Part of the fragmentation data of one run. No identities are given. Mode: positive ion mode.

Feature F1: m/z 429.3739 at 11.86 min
429.3744   999
427.3615   68
393.3575   66
201.1654   55
239.1819   55
427.3041   48
411.3624   43
173.1333   41
427.2411   38
175.1078   37
211.1495   37
157.1042   33
81.0710   32
83.0835   32
253.1982   31
135.1124   30
224.1606   30
255.1701   30
394.3652   30
413.3925   29
213.1648   28
125.0562   27
197.1307   27
149.0937   26
184.0738   26
197.0319   26
147.1199   25
161.1307   25

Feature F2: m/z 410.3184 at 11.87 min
410.3207   999
151.0767   444
189.0952   124
163.1491   102
191.1081   81
328.2421   81
164.0771   73
109.0973   60
150.0714   57
274.1926   56
218.1248   54
365.2186   52
269.0061   51
85.0981   48
289.2661   46
232.1511   43
245.2242   43
119.0819   41
152.0819   41
205.1257   41
207.1359   41
259.2510   41
288.1485   41
284.2650   40
220.1428   38
81.0670   37
165.0893   37
175.0762   37

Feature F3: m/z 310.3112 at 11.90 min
310.3130   999
292.3093   106
149.1350   83
95.0843   42
179.1755   40
258.0903   38
270.2778   37
308.2997   37
110.0980   35
85.0985   34
119.0858   34
137.1345   32
282.3183   32
206.1618   31
295.2325   29
145.0654   28
308.2344   26
263.2132   25

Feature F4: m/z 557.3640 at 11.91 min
557.3601   999
419.2218   178
421.2338   88
420.2265   87
351.1591   68
489.3008   66
352.1666   41
555.3970   40
377.1780   38
365.1737   37
285.1104   35
555.5427   32
349.1772   31
391.2195   29
417.2322   29
297.1093   26
367.1778   25
541.3728   25
295.0925   24
277.1442   23
555.4962   23
554.5128   22
349.1402   20
355.2534   20
300.2789   19
555.4332   19
132.1014   19
284.1069   19

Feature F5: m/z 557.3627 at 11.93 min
557.3652   999
420.2219   141
419.2197   122
540.3669   101
351.1548   79
297.1166   66
554.5493   66
428.2888   61
554.4303   57
489.2955   57
422.5172   50
280.2616   47
488.2884   47
377.1712   45
554.5175   44
418.2137   43
83.0860   38
555.5558   37
188.1038   36
316.2153   35
328.2222   34
241.2023   34
540.5069   34
232.1346   33
366.1781   33
352.1794   32
265.2654   31
421.2254   30

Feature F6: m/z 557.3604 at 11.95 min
557.3618   999
419.2163   289
540.3712   228
420.2307   127
377.1709   104
554.5059   100
421.2416   98
365.1697   90
351.1540   84
555.3979   81
353.1701   80
428.2806   68
541.3699   68
123.1129   63
297.1050   61
231.0643   57
265.2744   57
429.2823   55
178.1414   54
266.2333   54
554.5354   53
194.1528   51
280.3020   51
285.1091   51
555.5733   51
240.2329   48
338.3134   47
93.0670   46

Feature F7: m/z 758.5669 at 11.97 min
184.0733   999
758.5662   283
756.5582   128
185.0761   62

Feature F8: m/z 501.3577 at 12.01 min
501.3546   999
375.2886   116
485.4380   54
499.4397   44
300.2921   32
177.0933   30
376.2892   28
148.0469   19
300.9318   19
235.1555   18
293.0833   17
417.3073   16
482.2134   16
142.9785   15
219.1387   15
286.1721   15
370.0429   15
451.2379   15
83.0871   14
409.1386   14
493.3678   14
481.4271   14
491.3235   14
499.4916   14
152.0817   13
192.0405   13
455.3466   13
499.2982   13

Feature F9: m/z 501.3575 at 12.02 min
501.3555   999
375.2905   144
499.3753   29
376.2961   29
498.4422   27
486.4472   25
485.3506   20
499.3253   18
204.1318   16
299.1688   16
485.4383   15
336.2908   15
168.0843   13
178.0955   13
499.4864   13
179.1361   12
319.2647   12
108.0166   12
286.1757   12
284.2870   11
397.4288   11
170.9735   10
183.0310   10
218.1202   10
357.2668   10
283.2777   10
458.3668   10
468.8562   10

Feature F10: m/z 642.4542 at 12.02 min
347.2588   999
624.4412   595
639.5337   524
642.4625   518
640.5338   423
625.4461   367
321.2430   338
472.2888   311
349.1660   249
404.2246   209
639.4655   188
350.1741   153
473.2852   132
351.1797   119
348.2593   105
364.1903   96
336.1623   95
405.2268   90
640.4604   90
202.1241   84
390.2108   79
348.1607   73
264.2691   71
325.2760   70
376.2029   69
366.2009   65
609.4139   64
322.2489   60

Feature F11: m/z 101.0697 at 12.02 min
101.0692   999
100.0738   209
100.6843   45

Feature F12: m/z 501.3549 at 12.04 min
501.3543   999
375.2877   250
376.2860   26
498.3898   25
357.2728   24
485.4327   20
499.3430   19
300.2902   19
177.0880   19
499.3870   18
358.2837   17
409.1984   17
380.1176   16
174.0925   16
377.2975   15
480.4043   15
499.4378   15
133.0893   13
486.4410   13
487.1978   13
494.1008   13
337.2128   13
215.2357   13
237.1270   12
205.1375   12
218.1541   12
249.2651   12
285.1370   12

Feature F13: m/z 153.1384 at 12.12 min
153.1385   999
112.0489   85

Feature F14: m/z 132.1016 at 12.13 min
132.1024   999
86.0946   774
106.0100   33
120.0282   33

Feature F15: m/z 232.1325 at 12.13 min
232.1326   999
204.1016   470
189.0838   302
189.1154   133
119.0881   121
193.1143   121
217.1054   106
184.8870   94
150.0717   90
161.0746   86
165.9584   86
186.0726   78
203.0944   74
151.0995   71

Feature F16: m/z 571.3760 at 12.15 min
571.3748   999
433.2333   167
434.2441   87
569.4402   59
391.1976   56
379.1884   48
365.1772   48
432.2272   39
502.3057   35
419.2269   33
447.2529   33
435.2446   33
366.1792   30
298.1171   27
309.1111   23
568.3598   22
501.2989   19
550.4957   18
555.4359   17
378.1814   17
405.2357   16
296.1096   16
135.0822   14
399.2926   14
553.3597   14
387.2394   14
554.3733   14
137.0604   14

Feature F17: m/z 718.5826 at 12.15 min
556.5324   999
538.5187   598
536.5049   518
554.5145   469
184.0733   431
557.5308   351
282.2810   301
539.5243   277
555.5184   232
537.5117   180
284.2947   176
520.5084   132
300.2894   113
715.5173   111
254.2482   107
716.5439   101
264.2739   85
272.2600   84
558.5395   84
577.5178   82
254.2860   80
266.2862   78
265.2527   71
540.5305   70
283.2907   58
556.4608   58
256.2657   47
302.3079   45

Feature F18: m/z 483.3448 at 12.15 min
483.3465   999
481.3540   44
437.3416   43
217.0521   39
469.3232   38
279.9734   25
95.0813   24
359.2142   24
480.3421   20
481.4523   20
236.0624   18
480.4558   17
133.1566   17
174.0919   17
193.0850   17
211.1538   17
200.1333   16
395.2500   16
192.1108   15
237.1194   15
455.3763   15
79.0507   14
131.0775   14
154.0675   14
139.0560   13
384.0361   13
425.2755   13
105.0712   13

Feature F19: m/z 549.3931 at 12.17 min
357.2051   999
481.3348   550
235.0984   484
425.2665   442
341.2151   397
291.1581   320
547.4445   296
123.1217   292
547.3583   254
285.1542   247
358.2115   237
219.1018   216
280.2631   209
217.0893   195
359.2051   195
546.3929   188
413.2684   185
482.3206   185
202.1201   178
384.2564   178
342.2263   153
201.0913   132
504.3356   132
209.1443   125
289.1493   125
421.2782   125
285.2558   122
109.0936   118

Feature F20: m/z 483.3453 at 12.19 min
483.3454   999
468.3234   153
481.3689   98
217.0499   33
203.1807   25
162.0591   24
340.2548   24
481.3232   24
328.2231   24
452.0225   24
460.7608   24
481.2671   24
189.0808   23
355.3835   21
205.1104   21
158.9948   20
437.3436   20
282.1870   19
423.3327   19
145.0848   18
277.0870   18
242.0421   17
480.4392   17
218.1582   16
299.2622   16
395.3836   16
103.0378   15
277.1405   15

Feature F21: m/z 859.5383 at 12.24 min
287.1860   999
167.1082   346
288.1920   304
555.3542   222
185.1183   156
125.0977   135
273.1685   127
121.1016   121
573.3701   121
149.0946   116
841.5327   97
301.2006   93
181.1223   86
556.3582   81
184.0753   75
107.0863   63
471.2988   63
842.5434   56
163.1183   51
574.3582   50
857.5915   44
126.0967   43
857.6788   42
143.1061   42

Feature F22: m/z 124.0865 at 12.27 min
124.0870   999
115.9666   20
116.9717   11
81.0414   11
84.0423   9

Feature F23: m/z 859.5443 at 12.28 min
287.1890   999
167.1084   928
184.0730   501
301.2008   430
288.1915   367
149.0947   337
555.3587   304
841.5374   304
125.0948   276
273.1732   268
125.0574   238
199.1378   230
857.6615   219
121.1022   214
859.5502   197
855.5167   192
574.3691   178
185.1203   170
573.3763   161
556.3565   159
139.1120   156
439.2870   145
644.4921   120
856.5552   120
189.1657   118
535.2721   115
575.3621   115
201.1225   107

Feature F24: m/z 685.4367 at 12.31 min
685.4347   999
184.0744   80
682.5032   76
683.4913   66
664.4858   57
683.4359   56
682.5576   44
266.2282   34
544.4240   30
668.4225   29
204.0885   27
515.9438   25
646.7615   25
683.3535   25
115.0745   24
200.0833   24
341.2250   24
413.2525   24
428.2002   24
460.7573   24
362.3166   23
93.0649   22
151.1177   22
171.1170   22
307.2379   22
365.2156   22
549.5045   22
120.0906   21

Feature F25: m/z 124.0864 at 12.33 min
124.0860   999
83.0573   13
116.9657   12
78.0309   5

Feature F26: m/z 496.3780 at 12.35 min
216.1386   999
201.1161   390
496.3804   117
217.1419   109
494.3633   80
186.0925   52
173.0815   48
202.1205   45
172.0767   41
188.1093   41

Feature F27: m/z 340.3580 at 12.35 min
340.3590   999
338.3466   109
321.3149   51
86.0578   50
97.0635   41
88.0692   36
162.9861   36
191.0965   36
171.0023   33
84.0501   32
230.9654   32
111.1128   31
205.0209   31
163.0961   30
163.0793   28
169.0134   25
228.2293   22
338.7334   21
186.0310   20
189.1093   20
145.0778   18
199.0048   18
199.0599   17
336.1419   16
167.0150   15
338.1322   14
132.9930   12

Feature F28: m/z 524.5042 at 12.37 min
524.5075   999
280.2637   333
298.2738   308
270.2843   133
522.3964   102
301.2872   58
300.2974   57
299.2728   54
521.4875   51
232.7767   49
503.4273   49
281.2627   47
228.1354   40
453.2265   38
254.1676   37
184.0730   36
195.1420   36
252.2757   36
504.3739   36
225.0931   34
218.1357   33
466.3296   32
491.5031   31
508.4780   31
522.5479   31
287.1898   30
450.3027   30
506.3980   30

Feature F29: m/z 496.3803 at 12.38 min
216.1392   999
201.1154   369
496.3804   158
217.1423   121
494.3597   62
173.0839   55
186.0921   42

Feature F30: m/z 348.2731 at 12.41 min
106.0635   999
346.3328   85
107.0757   57
136.0522   49
121.0806   45
205.1748   40

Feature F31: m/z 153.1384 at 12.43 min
153.1405   999
134.1154   82

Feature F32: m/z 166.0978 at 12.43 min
166.0999   999
124.0879   260
125.0806   143
107.0632   115
147.0954   89
124.0663   83
131.0486   80
121.0881   72
125.1074   69

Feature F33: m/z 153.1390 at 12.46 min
153.1369   999
111.0527   53
118.9413   39

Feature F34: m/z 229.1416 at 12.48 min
229.1414   999
204.1017   232
148.0878   131
190.0974   125
151.1102   98
98.0601   73
130.0833   73
150.0592   73
202.0823   73
184.8852   70
163.9670   67
189.0760   64

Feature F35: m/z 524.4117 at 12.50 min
524.4127   999
300.2340   511
301.2371   196
400.2852   195
522.3935   175
298.2779   120
284.2025   119
228.1393   118
510.4843   73
521.4165   71
216.1354   68
230.1535   65
202.1158   64
508.3864   64
218.1561   63
215.1278   61
350.3328   58
294.2767   55
307.2631   54
351.3484   52
522.3369   51
243.1601   49
508.4705   48
256.2699   45
438.3074   43
270.2799   42
174.0900   41
229.1459   40

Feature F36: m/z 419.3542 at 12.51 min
153.0551   999
419.3549   907
125.0616   112
154.0569   61
141.0553   45

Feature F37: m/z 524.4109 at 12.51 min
524.4094   999
300.2329   454
400.2881   206
301.2367   182
228.1369   132
522.3965   123
202.1219   90
215.1337   84
508.3747   83
242.1547   82
252.2692   75
508.4834   64
174.0912   64
509.3791   57
217.1460   49
280.2638   47
285.2021   45
521.4206   45
401.2916   41
509.4661   41
282.2840   40
218.1555   39
231.1665   39
201.1110   39
298.2758   38
350.3444   38
298.2163   37
284.3046   35

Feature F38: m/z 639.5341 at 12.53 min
639.5352   999
636.4935   204
636.5330   189
637.5279   148
363.2487   77
319.2261   60
592.4383   49
361.2360   47
620.4993   46
338.2554   43
201.1234   42
636.4194   42
216.1399   41
637.4380   38
264.1351   37
603.4412   33
228.1822   32
144.0757   31
277.2231   31
619.4568   31
323.2505   30
338.1761   30
622.5577   30
624.4452   30
242.1625   30
605.4793   30
287.2341   29
307.1122   29

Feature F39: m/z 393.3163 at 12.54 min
393.3187   999
268.1810   360
391.1516   114
269.1929   91
254.1664   84
391.2124   81
167.0854   77
178.1184   72
391.3324   65
253.1618   63
197.9568   61
267.1745   58
211.1496   56
224.1533   56
85.0998   53
215.1440   46
159.1172   44
268.2620   44
333.7576   44
158.0696   42
191.0038   42
194.1098   42
239.1431   42
275.1736   42
105.0641   40
339.1660   39
179.0864   37
227.1464   37

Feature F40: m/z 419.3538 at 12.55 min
419.3539   999
153.0548   796
154.0607   59
125.0588   55

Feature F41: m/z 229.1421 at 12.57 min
229.1437   999
145.9550   162
163.9695   145
199.1093   117
165.9776   113
141.0506   92
164.9675   92
141.9842   88
204.1076   88
166.9560   71
173.0853   60
212.1178   56

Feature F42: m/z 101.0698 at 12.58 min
101.0710   999
89.0006   85
98.0074   85

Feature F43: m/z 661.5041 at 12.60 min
661.5012   999
659.5040   195
659.5410   165
363.2495   147
658.5131   111
658.4487   77
307.2632   63
522.5264   60
610.4355   50
640.4741   36
614.5488   35
177.0549   34
379.2467   34
520.5060   34
590.4435   29
137.1363   28
325.2760   28
522.4664   26
657.5229   26
536.8322   25
642.5473   25
643.5062   25
233.1295   25
322.2395   25
422.4027   25
349.2772   24
258.1848   23
321.2397   23

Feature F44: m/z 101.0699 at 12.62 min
101.0700   999
89.0061   104
79.9939   70

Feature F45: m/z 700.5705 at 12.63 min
264.2691   999
682.5613   314
265.2731   248
520.5070   218
282.2819   191
683.5560   121
521.5154   112
698.5295   89
252.2714   80
504.5093   63
684.5698   61
682.4831   55
698.4916   55
538.5185   53
697.4818   53
697.5602   50
681.4781   48
698.9568   46
132.1049   40
263.1642   40

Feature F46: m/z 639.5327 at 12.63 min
639.5370   999
636.5375   334
637.4865   232
636.5026   195
337.2330   145
637.5416   120
361.2347   103
297.2403   93
315.2573   87
365.2692   60
636.4201   60
95.0836   58
624.4310   57
323.2524   54
307.2669   53
259.2305   52
573.5399   52
358.2222   50
306.1433   48
537.5187   48
233.1269   47
572.5444   47
474.4503   45
123.8535   43
147.1089   43
161.1357   43
264.2518   43
468.3556   43

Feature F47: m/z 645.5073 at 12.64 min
645.5073   999
643.4915   288
337.2384   92
642.4726   91
264.2716   52
630.6139   33
254.9601   30
628.4860   23
347.2561   19
631.6068   18
363.2629   16
643.3058   15
236.9465   14
627.4890   13

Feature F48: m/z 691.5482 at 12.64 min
691.5492   999
689.5302   105
688.5457   75
689.4513   65
689.3836   35
688.4640   33
249.1476   30
355.2700   28
299.2587   27
184.0753   25
411.3092   24
336.1624   23
273.2686   22
319.2263   20
593.4261   20
688.9600   20
164.9263   19
183.1207   19
599.4193   19
631.4724   19
688.1609   19
689.6295   19
278.1788   18
211.1315   18
687.5396   18
275.2454   17
336.0242   17
396.7546   17

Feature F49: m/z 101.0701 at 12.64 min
101.0700   999
89.0005   70

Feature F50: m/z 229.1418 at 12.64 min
229.1414   999
189.0797   178
190.1014   164
145.9611   144
204.0124   120
146.0948   116
148.0909   110
174.9729   96
167.0616   86
203.0950   82
189.1127   79
182.8998   75
204.1043   72
150.0713   62
149.8969   58
181.9688   55
186.9876   51
149.9327   38

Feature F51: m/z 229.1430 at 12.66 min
229.1414   999
204.1016   385
211.1280   141
200.0942   127
101.9714   106
174.0552   102
125.1089   99
150.0626   88
158.1036   88
189.1186   85
161.0811   78
175.1004   67
212.1298   67
188.0781   56

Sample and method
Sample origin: Mus musculus
Mass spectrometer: maXis
Sample: antibiotics: none; time: 6 months; material: feces; method: reverse phase C18, ESI positive, maXis Impact HD; extract: ethanol-water (9:1); treatment: normal chow diet; genotype: Iga knockout; health: no IgA; strain: C57Bl/6
Data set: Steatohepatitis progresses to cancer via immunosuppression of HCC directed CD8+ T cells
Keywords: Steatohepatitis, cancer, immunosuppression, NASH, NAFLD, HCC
